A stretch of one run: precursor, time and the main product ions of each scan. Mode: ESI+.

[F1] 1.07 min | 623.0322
large: 331.953 393.970 413.977 415.972 455.988 475.994 477.989 540.006 541.008 558.017 623.033
small: 289.944 290.928 291.940 329.958 333.951 351.961 353.954 395.966 457.982 478.989 559.024

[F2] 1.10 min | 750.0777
large: 129.054 622.045 644.006
small: 129.105 130.061 131.059 201.045 335.005 347.868 443.062 469.040 483.897 492.995 507.891 539.960 582.002 596.012 631.978 645.016 705.981 706.999 724.970

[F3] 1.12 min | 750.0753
large: 129.054 622.023 705.980
small: 127.076 128.079 129.106 130.057 194.116 260.999 534.901 602.036 603.005 623.046 644.011 677.992 706.991

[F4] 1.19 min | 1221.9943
large: 1221.987
small: 132.989 247.930 644.024 829.809 832.692 922.002 987.693

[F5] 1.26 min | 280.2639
large: 149.025 251.109 280.263
small: 98.058 109.098 131.090 135.109 139.073 147.113 150.032 151.031 171.115 173.040 176.019 176.151 180.068 197.085 200.008 208.123 215.101 217.019 278.203

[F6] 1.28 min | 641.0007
large: 193.013 231.066 335.136 370.042 371.981 415.301 448.929 491.880 521.016 521.997 540.003 583.001 602.018 603.025 604.006 631.006 641.005

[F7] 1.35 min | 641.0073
large: 217.014 235.110 293.020 315.190 320.991 393.958 538.019 602.019 603.009 641.011
small: 322.906 343.171 463.023 503.009 568.998 582.012

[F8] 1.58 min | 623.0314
large: 331.954 393.971 413.977 415.973 455.987 475.994 477.989 540.006 541.008 558.016 623.032
small: 287.948 289.944 290.927 329.957 351.960 353.955 373.965 395.967 457.983 478.987 559.022

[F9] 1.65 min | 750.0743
large: 129.055 602.022 622.028
small: 177.053 190.070 207.031 234.078 400.424 503.001 559.865 582.011 644.017 645.023 685.966 705.969 706.980

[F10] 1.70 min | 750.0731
large: 129.054 622.027 705.980
small: 128.110 167.057 285.111 337.209 392.979 424.234 560.818 602.018 644.016 706.995 713.952 723.983

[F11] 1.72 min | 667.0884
large: 540.003 622.029 623.029
small: 95.085 283.059 367.979 455.990 471.003 541.006 557.979 558.026 559.018 602.036

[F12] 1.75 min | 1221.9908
large: 217.083 1222.004
small: 216.918 253.196 288.150 398.808 556.872 643.999 644.035 698.963 1099.839

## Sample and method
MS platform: impact
Run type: blank
Data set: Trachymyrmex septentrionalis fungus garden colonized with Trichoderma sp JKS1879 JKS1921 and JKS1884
